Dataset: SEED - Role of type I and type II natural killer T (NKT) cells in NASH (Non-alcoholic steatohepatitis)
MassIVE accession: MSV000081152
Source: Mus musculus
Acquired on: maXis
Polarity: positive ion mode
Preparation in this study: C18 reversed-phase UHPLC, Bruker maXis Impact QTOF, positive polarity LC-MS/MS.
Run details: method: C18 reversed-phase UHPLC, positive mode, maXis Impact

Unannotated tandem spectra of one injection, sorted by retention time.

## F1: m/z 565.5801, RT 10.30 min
	90.978 = 11
	158.969 = 26
	226.958 = 26
	281.302 = 14
	282.285 = 100
	283.291 = 23
	299.314 = 33
	300.315 = 10
	309.332 = 24
	310.319 = 94
	311.326 = 27
	312.326 = 5
	327.345 = 29
	328.348 = 9
	562.335 = 10
	563.346 = 6
	563.390 = 10
	565.572 = 10

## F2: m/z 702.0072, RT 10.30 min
	87.046 = 20
	90.978 = 20
	99.081 = 16
	115.078 = 12
	157.127 = 40
	158.970 = 20
	226.957 = 81
	233.178 = 12
	675.472 = 15
	675.973 = 13
	698.465 = 79
	698.967 = 100
	699.469 = 63
	699.981 = 13
	700.454 = 12

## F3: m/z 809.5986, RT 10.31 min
	87.046 = 100
	88.050 = 7
	115.078 = 4
	117.093 = 13
	145.089 = 9
	157.129 = 7
	175.136 = 15
	200.128 = 24
	203.132 = 30
	229.148 = 7
	233.178 = 5
	261.176 = 18
	319.218 = 8
	341.200 = 9
	359.213 = 6
	417.253 = 11
	475.298 = 7
	707.467 = 4
	765.513 = 5
	806.546 = 5
	807.544 = 6

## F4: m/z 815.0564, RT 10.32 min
	81.032 = 3
	87.047 = 30
	145.089 = 2
	157.126 = 2
	200.128 = 6
	203.133 = 9
	229.149 = 2
	258.171 = 2
	261.176 = 3
	319.223 = 2
	341.201 = 2
	417.256 = 2
	475.298 = 2
	533.339 = 2
	707.471 = 2
	765.516 = 1
	791.549 = 2
	792.063 = 2
	792.546 = 1
	812.075 = 2
	812.582 = 3
	813.076 = 2
	815.056 = 100

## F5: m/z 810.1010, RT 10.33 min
	87.046 = 100
	88.049 = 6
	101.098 = 4
	117.095 = 18
	145.089 = 22
	157.127 = 6
	175.138 = 10
	200.128 = 16
	203.133 = 45
	204.137 = 5
	216.923 = 5
	226.959 = 5
	233.181 = 10
	261.178 = 13
	319.218 = 12
	341.200 = 6
	399.245 = 5
	417.254 = 12
	475.295 = 6
	533.339 = 5
	591.381 = 6
	649.430 = 5
	807.535 = 5

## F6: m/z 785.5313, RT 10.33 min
	87.047 = 24
	158.968 = 8
	200.128 = 6
	203.135 = 8
	218.923 = 6
	226.955 = 5
	261.177 = 6
	534.869 = 5
	704.476 = 5
	783.224 = 10
	783.554 = 14
	785.531 = 100

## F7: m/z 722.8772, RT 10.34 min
	87.047 = 50
	99.083 = 29
	115.079 = 31
	117.093 = 62
	157.107 = 29
	157.127 = 29
	175.138 = 62
	200.126 = 26
	216.928 = 26
	226.957 = 48
	351.233 = 36
	371.252 = 30
	380.253 = 56
	389.262 = 49
	409.275 = 56
	409.780 = 38
	438.298 = 100
	438.798 = 39
	447.301 = 60
	467.319 = 97
	467.826 = 39
	496.332 = 35
	496.838 = 40
	505.345 = 67
	525.362 = 47
	563.389 = 69
	621.430 = 55
	679.475 = 67

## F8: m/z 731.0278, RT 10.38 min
	87.046 = 11
	99.081 = 9
	115.079 = 13
	117.093 = 18
	157.126 = 65
	158.129 = 16
	175.135 = 10
	206.148 = 9
	215.170 = 14
	226.958 = 22
	710.504 = 15
	711.013 = 9
	727.490 = 91
	727.990 = 100
	728.493 = 34
	728.999 = 12
	731.026 = 9

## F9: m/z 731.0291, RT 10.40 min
	87.046 = 18
	99.083 = 19
	115.079 = 13
	117.093 = 13
	133.092 = 7
	157.127 = 63
	158.132 = 12
	177.122 = 9
	215.169 = 11
	226.955 = 23
	322.874 = 8
	353.244 = 6
	429.295 = 11
	545.377 = 7
	698.467 = 7
	710.498 = 11
	711.010 = 8
	727.493 = 63
	727.992 = 100
	728.494 = 42
	728.981 = 11
	729.495 = 10

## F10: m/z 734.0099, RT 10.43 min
	81.034 = 5
	99.081 = 5
	115.078 = 7
	157.127 = 26
	158.131 = 3
	158.967 = 5
	175.137 = 4
	206.146 = 3
	215.170 = 9
	226.955 = 20
	295.195 = 5
	429.289 = 5
	710.504 = 8
	711.002 = 4
	732.506 = 5
	734.005 = 100

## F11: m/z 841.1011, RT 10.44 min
	87.046 = 100
	88.049 = 8
	99.081 = 7
	115.079 = 8
	117.094 = 22
	145.090 = 20
	175.137 = 16
	200.128 = 24
	203.133 = 50
	204.138 = 7
	226.956 = 14
	229.147 = 8
	233.183 = 13
	255.164 = 6
	258.173 = 4
	261.176 = 16
	279.185 = 4
	319.213 = 6
	341.195 = 6
	399.253 = 5
	417.251 = 10
	475.298 = 8
	533.346 = 9
	631.411 = 4
	649.427 = 5
	821.070 = 5
	841.099 = 18

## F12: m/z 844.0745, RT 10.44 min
	81.032 = 2
	87.046 = 26
	99.083 = 2
	145.091 = 3
	175.138 = 2
	200.127 = 5
	203.132 = 14
	204.137 = 2
	226.956 = 2
	229.148 = 3
	233.177 = 2
	255.167 = 2
	261.177 = 4
	287.189 = 2
	319.218 = 2
	341.202 = 3
	359.213 = 2
	417.257 = 2
	475.302 = 2
	515.328 = 2
	591.383 = 2
	649.421 = 2
	820.563 = 2
	840.927 = 2
	841.088 = 5
	841.603 = 6
	842.107 = 3
	844.077 = 100

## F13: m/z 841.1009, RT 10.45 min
	87.046 = 100
	88.050 = 5
	99.082 = 4
	115.078 = 6
	117.095 = 14
	145.089 = 12
	157.126 = 4
	175.138 = 10
	200.127 = 23
	203.133 = 47
	226.957 = 13
	233.182 = 9
	261.175 = 14
	287.194 = 5
	319.221 = 7
	341.200 = 7
	362.933 = 5
	417.258 = 7
	475.297 = 7
	649.436 = 6
	838.602 = 5
	841.097 = 13

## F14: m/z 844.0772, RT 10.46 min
	81.034 = 1
	87.046 = 24
	88.048 = 1
	99.083 = 1
	117.094 = 1
	145.090 = 3
	200.127 = 5
	203.133 = 7
	204.135 = 1
	226.957 = 1
	229.147 = 4
	261.175 = 5
	262.178 = 2
	319.217 = 3
	341.206 = 2
	359.212 = 3
	399.246 = 1
	417.252 = 2
	475.300 = 2
	515.331 = 1
	533.343 = 2
	649.423 = 1
	820.582 = 1
	823.560 = 1
	841.098 = 3
	841.587 = 4
	842.106 = 2
	844.078 = 100

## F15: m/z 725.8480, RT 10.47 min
	87.046 = 18
	117.093 = 14
	157.108 = 10
	157.128 = 10
	158.967 = 8
	175.136 = 15
	203.133 = 10
	216.930 = 8
	226.957 = 12
	371.248 = 8
	380.253 = 9
	389.259 = 13
	409.277 = 14
	409.778 = 11
	438.300 = 18
	438.804 = 10
	447.298 = 17
	467.317 = 13
	467.824 = 8
	496.341 = 9
	505.344 = 9
	525.368 = 12
	554.378 = 12
	554.887 = 7
	563.384 = 15
	621.432 = 10
	679.484 = 8
	725.847 = 100

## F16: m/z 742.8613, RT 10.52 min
	87.047 = 100
	99.084 = 38
	117.094 = 37
	157.108 = 25
	175.138 = 20
	200.126 = 46
	203.134 = 41
	226.954 = 22
	229.145 = 32
	233.178 = 28
	261.180 = 29
	313.209 = 21
	389.263 = 28
	409.279 = 26
	438.299 = 41
	447.301 = 37
	467.326 = 33
	505.337 = 27
	525.367 = 19
	554.887 = 27
	568.881 = 21
	583.402 = 24
	591.384 = 20
	621.440 = 20
	679.471 = 18
	680.485 = 20
	729.177 = 21
	737.509 = 22

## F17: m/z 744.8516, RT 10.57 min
	87.047 = 23
	117.093 = 10
	157.105 = 5
	200.128 = 7
	203.129 = 5
	226.955 = 7
	233.177 = 6
	261.174 = 5
	342.228 = 7
	371.259 = 5
	380.258 = 9
	389.257 = 6
	409.277 = 9
	417.258 = 6
	438.296 = 10
	447.299 = 7
	467.321 = 6
	496.341 = 10
	496.840 = 5
	505.341 = 8
	525.360 = 10
	533.341 = 5
	621.432 = 5
	679.468 = 7
	725.513 = 6
	737.519 = 9
	742.509 = 8
	744.853 = 100

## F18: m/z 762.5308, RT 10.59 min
	81.033 = 4
	87.044 = 3
	99.083 = 5
	157.125 = 15
	158.131 = 3
	158.969 = 4
	177.124 = 3
	206.145 = 3
	215.171 = 4
	216.927 = 8
	218.923 = 4
	226.958 = 13
	235.166 = 3
	362.932 = 3
	371.241 = 3
	727.981 = 2
	744.507 = 3
	744.860 = 4
	745.191 = 3
	759.523 = 3
	760.539 = 3
	762.529 = 100

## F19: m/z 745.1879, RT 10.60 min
	87.046 = 23
	99.084 = 6
	117.095 = 17
	157.109 = 6
	157.124 = 7
	175.136 = 8
	186.130 = 7
	200.128 = 6
	203.131 = 10
	229.144 = 6
	233.180 = 6
	371.247 = 9
	380.252 = 6
	389.257 = 9
	409.775 = 6
	417.256 = 6
	438.305 = 10
	438.802 = 8
	447.301 = 7
	467.319 = 10
	467.821 = 6
	505.349 = 7
	525.363 = 9
	554.376 = 9
	621.433 = 7
	729.165 = 6
	737.521 = 8
	745.194 = 100

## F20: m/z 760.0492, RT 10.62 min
	87.045 = 12
	90.979 = 9
	99.083 = 15
	101.096 = 8
	157.126 = 82
	158.970 = 9
	177.123 = 10
	215.173 = 12
	216.927 = 27
	226.957 = 51
	235.166 = 9
	352.902 = 10
	420.892 = 9
	422.898 = 8
	756.508 = 100
	757.012 = 93
	757.510 = 46
	758.002 = 14
	758.522 = 10

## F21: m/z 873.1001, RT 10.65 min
	81.031 = 2
	87.046 = 23
	88.049 = 2
	117.091 = 2
	145.089 = 4
	157.126 = 1
	200.126 = 8
	203.133 = 8
	204.136 = 2
	216.929 = 2
	226.958 = 2
	229.147 = 3
	233.181 = 2
	255.161 = 1
	261.174 = 3
	319.218 = 3
	341.198 = 1
	399.242 = 2
	417.255 = 3
	457.297 = 1
	533.333 = 1
	591.381 = 1
	707.470 = 1
	850.099 = 2
	870.108 = 4
	870.617 = 7
	871.119 = 3
	873.099 = 100

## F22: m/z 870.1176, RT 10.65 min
	81.034 = 13
	87.046 = 100
	88.050 = 8
	99.083 = 9
	117.093 = 23
	139.077 = 5
	145.088 = 20
	158.967 = 7
	175.137 = 23
	200.125 = 25
	203.131 = 39
	204.135 = 11
	226.956 = 14
	229.148 = 13
	233.177 = 11
	258.171 = 5
	261.176 = 23
	262.181 = 9
	309.285 = 5
	319.219 = 19
	341.198 = 12
	417.254 = 9
	533.333 = 7
	573.366 = 5
	591.382 = 9
	765.520 = 8
	850.088 = 5
	870.116 = 17

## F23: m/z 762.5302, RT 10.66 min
	81.033 = 7
	157.124 = 19
	158.967 = 13
	215.168 = 6
	216.930 = 14
	218.926 = 8
	226.955 = 23
	352.907 = 7
	371.251 = 6
	420.890 = 11
	744.180 = 6
	744.500 = 7
	744.856 = 14
	745.196 = 8
	762.528 = 100

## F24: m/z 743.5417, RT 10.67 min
	81.033 = 13
	87.047 = 100
	117.094 = 29
	157.126 = 15
	175.136 = 22
	186.129 = 19
	200.124 = 20
	203.136 = 13
	226.959 = 18
	233.181 = 23
	380.255 = 19
	389.264 = 18
	409.278 = 22
	438.297 = 33
	438.803 = 14
	447.302 = 23
	467.317 = 19
	467.821 = 21
	475.298 = 17
	496.345 = 24
	505.345 = 24
	525.362 = 16
	525.860 = 21
	554.380 = 25
	563.390 = 22
	621.428 = 23
	679.469 = 25
	737.522 = 34

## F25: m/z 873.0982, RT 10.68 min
	87.046 = 25
	99.084 = 2
	117.093 = 2
	145.089 = 5
	157.124 = 1
	158.131 = 1
	175.136 = 1
	200.127 = 10
	203.134 = 11
	226.956 = 3
	229.143 = 3
	261.174 = 2
	309.288 = 1
	319.217 = 1
	341.197 = 1
	342.209 = 1
	362.944 = 2
	399.245 = 2
	417.253 = 3
	533.344 = 2
	573.376 = 1
	649.421 = 2
	707.469 = 2
	765.512 = 2
	870.125 = 3
	870.619 = 8
	871.121 = 2
	873.097 = 100

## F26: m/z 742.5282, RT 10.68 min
	87.047 = 100
	115.079 = 64
	117.094 = 71
	157.109 = 24
	186.127 = 51
	200.128 = 25
	203.134 = 58
	233.181 = 33
	258.170 = 23
	261.182 = 29
	341.200 = 23
	380.260 = 45
	389.266 = 28
	409.279 = 61
	438.298 = 60
	447.301 = 45
	467.320 = 68
	467.822 = 32
	496.342 = 35
	496.842 = 50
	525.359 = 36
	525.861 = 29
	526.364 = 24
	554.381 = 27
	583.414 = 28
	621.427 = 35
	679.465 = 39
	737.521 = 45

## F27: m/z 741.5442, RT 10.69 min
	87.046 = 100
	117.094 = 71
	157.110 = 30
	157.126 = 41
	175.137 = 62
	186.130 = 27
	200.128 = 36
	203.135 = 71
	233.180 = 50
	331.218 = 26
	409.276 = 29
	438.299 = 55
	447.301 = 63
	467.316 = 73
	467.817 = 45
	468.325 = 28
	496.340 = 69
	496.846 = 28
	505.340 = 46
	525.864 = 38
	554.885 = 29
	563.388 = 29
	621.432 = 39
	641.947 = 30
	679.471 = 80
	680.484 = 32
	737.518 = 66
	738.527 = 33

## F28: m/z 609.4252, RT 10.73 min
	81.033 = 3
	87.047 = 4
	115.078 = 2
	157.123 = 2
	158.970 = 4
	175.138 = 3
	186.133 = 2
	200.957 = 4
	351.236 = 2
	362.832 = 2
	371.246 = 4
	380.254 = 3
	380.760 = 2
	389.258 = 6
	409.275 = 3
	429.290 = 3
	438.299 = 2
	447.303 = 7
	467.319 = 5
	496.344 = 3
	503.323 = 2
	505.341 = 6
	525.871 = 3
	563.389 = 8
	588.397 = 2
	606.396 = 2
	607.419 = 2
	609.425 = 100

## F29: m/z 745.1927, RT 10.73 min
	87.046 = 7
	117.093 = 7
	157.127 = 6
	175.139 = 5
	186.129 = 6
	203.137 = 4
	233.182 = 4
	380.254 = 8
	380.754 = 4
	389.255 = 7
	409.275 = 9
	438.303 = 10
	438.805 = 5
	447.300 = 9
	467.316 = 13
	467.824 = 8
	496.343 = 10
	496.849 = 6
	505.344 = 8
	525.362 = 7
	525.861 = 6
	554.387 = 6
	563.386 = 9
	583.405 = 5
	621.428 = 5
	679.472 = 9
	737.518 = 8
	745.194 = 100

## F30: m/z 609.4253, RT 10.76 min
	87.045 = 6
	90.979 = 3
	117.092 = 4
	158.970 = 3
	200.956 = 6
	216.924 = 4
	233.177 = 3
	273.196 = 3
	313.200 = 3
	331.213 = 5
	351.237 = 2
	387.247 = 2
	389.260 = 6
	409.290 = 3
	438.297 = 4
	438.797 = 3
	447.299 = 6
	467.311 = 3
	467.822 = 2
	496.344 = 2
	496.851 = 4
	505.351 = 7
	506.345 = 3
	525.369 = 3
	563.386 = 5
	564.389 = 2
	606.406 = 2
	609.427 = 100

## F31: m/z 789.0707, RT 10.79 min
	81.034 = 12
	87.045 = 10
	99.084 = 19
	115.077 = 13
	117.095 = 16
	157.126 = 75
	158.970 = 14
	177.126 = 11
	206.144 = 10
	215.172 = 30
	216.930 = 16
	226.957 = 38
	243.950 = 18
	352.897 = 9
	362.938 = 11
	411.280 = 14
	487.326 = 9
	744.851 = 13
	745.195 = 15
	745.526 = 12
	745.867 = 12
	756.498 = 11
	768.544 = 9
	785.529 = 98
	786.036 = 100
	786.526 = 36
	787.029 = 24
	787.554 = 12

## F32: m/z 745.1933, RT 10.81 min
	87.046 = 9
	99.081 = 5
	117.094 = 10
	157.125 = 4
	175.137 = 4
	186.129 = 5
	313.207 = 4
	351.237 = 4
	380.250 = 8
	380.752 = 4
	389.261 = 9
	409.277 = 10
	409.778 = 4
	438.296 = 13
	438.798 = 6
	447.298 = 8
	467.317 = 7
	467.820 = 4
	496.337 = 7
	496.841 = 7
	505.345 = 8
	525.363 = 5
	554.380 = 7
	563.381 = 6
	621.428 = 7
	679.473 = 9
	737.518 = 10
	745.193 = 100

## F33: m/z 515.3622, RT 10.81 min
	80.952 = 5
	90.979 = 12
	158.967 = 18
	175.036 = 5
	226.957 = 12
	469.321 = 5
	515.364 = 100

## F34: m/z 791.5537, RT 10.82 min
	157.127 = 22
	158.971 = 5
	215.167 = 6
	216.932 = 3
	226.954 = 13
	352.903 = 3
	353.243 = 4
	744.866 = 6
	745.191 = 6
	756.504 = 5
	769.057 = 4
	789.565 = 4
	791.543 = 100

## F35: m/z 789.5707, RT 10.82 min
	87.046 = 20
	99.083 = 14
	117.093 = 19
	157.126 = 48
	206.144 = 22
	215.172 = 17
	216.928 = 19
	226.958 = 67
	362.930 = 21
	420.888 = 14
	744.864 = 13
	745.178 = 18
	763.864 = 12
	785.529 = 29
	786.033 = 100
	786.530 = 99
	787.018 = 20
	787.538 = 25

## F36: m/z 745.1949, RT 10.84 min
	87.046 = 7
	99.082 = 5
	115.077 = 5
	117.093 = 8
	175.136 = 5
	186.127 = 6
	215.150 = 6
	313.206 = 5
	351.231 = 6
	380.257 = 6
	389.262 = 7
	409.276 = 11
	438.296 = 11
	438.796 = 4
	447.303 = 7
	467.318 = 11
	467.816 = 5
	496.341 = 13
	496.846 = 5
	505.344 = 8
	525.362 = 13
	554.382 = 6
	563.383 = 6
	583.907 = 5
	621.425 = 5
	679.481 = 8
	737.517 = 9
	745.194 = 100

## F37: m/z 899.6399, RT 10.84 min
	81.033 = 9
	87.046 = 100
	88.049 = 5
	117.093 = 23
	145.086 = 9
	157.127 = 7
	175.137 = 20
	200.128 = 22
	203.132 = 45
	204.138 = 8
	226.955 = 23
	229.149 = 14
	233.181 = 13
	258.170 = 15
	261.175 = 13
	319.218 = 11
	352.904 = 8
	399.241 = 6
	420.894 = 7
	422.892 = 7
	430.921 = 6
	563.379 = 7
	591.384 = 6
	621.431 = 7
	679.474 = 6
	707.473 = 8
	879.115 = 7
	899.643 = 35

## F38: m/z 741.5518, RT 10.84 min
	87.046 = 52
	99.082 = 41
	117.093 = 46
	175.138 = 32
	226.956 = 33
	233.184 = 28
	313.207 = 40
	371.247 = 31
	380.256 = 38
	380.752 = 31
	389.257 = 53
	409.272 = 78
	409.777 = 45
	438.295 = 70
	447.301 = 78
	467.316 = 100
	467.824 = 31
	496.341 = 52
	496.842 = 32
	505.344 = 59
	525.360 = 36
	554.382 = 52
	563.390 = 40
	583.403 = 30
	621.427 = 45
	679.475 = 54
	737.508 = 69
	738.521 = 32

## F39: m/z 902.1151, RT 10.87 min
	81.033 = 2
	87.046 = 21
	99.084 = 3
	117.095 = 2
	145.092 = 1
	157.126 = 2
	158.968 = 3
	200.128 = 6
	203.133 = 10
	216.932 = 2
	226.958 = 7
	229.148 = 3
	233.182 = 2
	258.171 = 2
	261.180 = 3
	319.216 = 2
	362.931 = 2
	389.258 = 1
	399.244 = 2
	417.252 = 2
	430.925 = 3
	621.432 = 2
	707.474 = 1
	823.553 = 2
	899.139 = 3
	899.639 = 5
	900.131 = 4
	902.117 = 100

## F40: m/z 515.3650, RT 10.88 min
	90.979 = 9
	158.967 = 13
	226.956 = 7
	242.934 = 6
	243.942 = 6
	469.316 = 6
	513.413 = 5
	515.364 = 100

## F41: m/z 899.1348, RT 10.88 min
	81.032 = 13
	87.046 = 100
	99.081 = 11
	117.094 = 30
	145.089 = 13
	157.124 = 23
	175.137 = 20
	200.126 = 42
	203.132 = 63
	216.926 = 12
	226.955 = 40
	229.147 = 22
	233.179 = 20
	258.169 = 12
	261.176 = 25
	276.853 = 8
	352.906 = 12
	362.933 = 13
	420.880 = 9
	533.335 = 18
	621.437 = 9
	649.424 = 9
	707.462 = 9
	708.474 = 8
	881.596 = 12
	896.083 = 9
	899.138 = 43

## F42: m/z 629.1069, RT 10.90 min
	90.978 = 3
	117.093 = 5
	157.106 = 2
	158.968 = 4
	175.139 = 3
	186.128 = 2
	218.924 = 6
	226.956 = 7
	313.199 = 4
	331.212 = 3
	380.252 = 3
	389.261 = 7
	400.267 = 2
	409.775 = 3
	438.290 = 3
	447.298 = 8
	448.301 = 2
	467.315 = 5
	487.330 = 2
	496.332 = 3
	496.845 = 2
	505.346 = 6
	506.348 = 2
	525.859 = 2
	563.381 = 6
	621.434 = 4
	622.435 = 3
	629.107 = 100

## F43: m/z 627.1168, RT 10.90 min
	80.949 = 11
	87.047 = 14
	90.979 = 22
	117.093 = 17
	157.111 = 25
	158.968 = 39
	216.927 = 47
	218.926 = 12
	226.955 = 100
	233.179 = 10
	234.185 = 10
	331.219 = 13
	352.900 = 16
	371.248 = 11
	389.258 = 26
	390.261 = 13
	409.274 = 11
	438.296 = 21
	438.803 = 10
	447.300 = 41
	497.349 = 10
	505.344 = 24
	506.336 = 14
	563.383 = 20
	621.423 = 26
	622.434 = 10
	625.322 = 10
	625.420 = 20

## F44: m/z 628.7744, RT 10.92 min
	81.031 = 2
	90.979 = 3
	117.094 = 6
	157.107 = 3
	158.967 = 5
	175.138 = 3
	216.926 = 3
	218.924 = 6
	226.956 = 8
	313.209 = 2
	331.215 = 3
	351.235 = 2
	380.252 = 3
	389.260 = 6
	409.276 = 5
	438.299 = 5
	438.803 = 2
	447.300 = 10
	496.339 = 5
	505.341 = 5
	554.384 = 2
	554.883 = 2
	563.381 = 5
	621.426 = 8
	622.436 = 2
	625.419 = 3
	626.421 = 2
	628.772 = 100

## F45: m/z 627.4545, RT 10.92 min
	90.980 = 16
	115.078 = 14
	117.094 = 30
	158.967 = 70
	175.136 = 36
	186.131 = 15
	216.926 = 69
	226.958 = 100
	233.177 = 15
	342.227 = 16
	351.240 = 16
	355.078 = 14
	371.246 = 14
	380.260 = 20
	380.754 = 12
	389.254 = 31
	409.274 = 22
	409.774 = 33
	438.297 = 26
	438.800 = 15
	447.301 = 37
	505.344 = 43
	525.360 = 20
	561.377 = 12
	563.383 = 35
	621.428 = 35
	622.437 = 13
	625.918 = 13

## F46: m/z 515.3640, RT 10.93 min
	90.977 = 4
	107.970 = 12
	158.969 = 17
	175.039 = 8
	176.075 = 5
	226.958 = 11
	243.948 = 6
	469.326 = 7
	515.366 = 100

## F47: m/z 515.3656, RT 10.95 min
	90.979 = 10
	107.970 = 8
	158.967 = 10
	175.036 = 5
	175.956 = 4
	226.957 = 12
	469.315 = 7
	515.364 = 100

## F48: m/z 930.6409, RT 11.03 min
	87.046 = 30
	99.081 = 7
	117.093 = 6
	145.089 = 3
	157.128 = 5
	175.138 = 4
	200.125 = 6
	203.132 = 11
	206.145 = 4
	226.956 = 4
	229.149 = 3
	258.170 = 6
	261.173 = 4
	283.265 = 3
	287.193 = 3
	309.285 = 5
	389.261 = 3
	417.255 = 3
	447.309 = 4
	505.339 = 3
	563.398 = 3
	621.428 = 4
	679.468 = 4
	737.513 = 5
	795.556 = 5
	928.150 = 4
	928.647 = 5
	930.637 = 100

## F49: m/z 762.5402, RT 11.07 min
	87.046 = 64
	117.093 = 13
	157.127 = 14
	158.968 = 26
	200.128 = 22
	203.133 = 28
	216.926 = 46
	218.924 = 19
	226.956 = 100
	261.176 = 26
	309.286 = 14
	352.908 = 33
	354.898 = 13
	362.934 = 20
	399.245 = 11
	420.890 = 20
	423.777 = 11
	467.822 = 11
	744.855 = 33
	745.194 = 26
	745.530 = 13
	748.183 = 14
	748.528 = 21

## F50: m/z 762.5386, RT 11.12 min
	87.045 = 41
	117.093 = 17
	158.968 = 23
	186.127 = 22
	200.126 = 14
	203.132 = 31
	216.928 = 55
	218.920 = 13
	226.957 = 100
	229.146 = 20
	233.180 = 18
	261.173 = 12
	294.943 = 12
	352.905 = 28
	359.210 = 10
	362.926 = 15
	409.275 = 11
	417.253 = 11
	423.272 = 10
	475.296 = 16
	563.405 = 12
	649.431 = 10
	679.463 = 12
	707.472 = 12
	727.993 = 16
	744.514 = 15
	744.850 = 20
	745.199 = 21

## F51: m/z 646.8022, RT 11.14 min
	117.095 = 41
	157.113 = 38
	158.968 = 96
	175.136 = 51
	216.928 = 46
	226.955 = 78
	273.195 = 36
	313.207 = 40
	331.214 = 42
	351.231 = 40
	371.244 = 41
	380.251 = 55
	389.262 = 87
	409.271 = 51
	409.775 = 67
	429.292 = 42
	438.298 = 100
	447.300 = 92
	467.327 = 70
	467.817 = 33
	487.327 = 37
	496.339 = 56
	496.836 = 41
	505.345 = 57
	525.355 = 45
	563.368 = 42
	621.422 = 95
	643.442 = 37
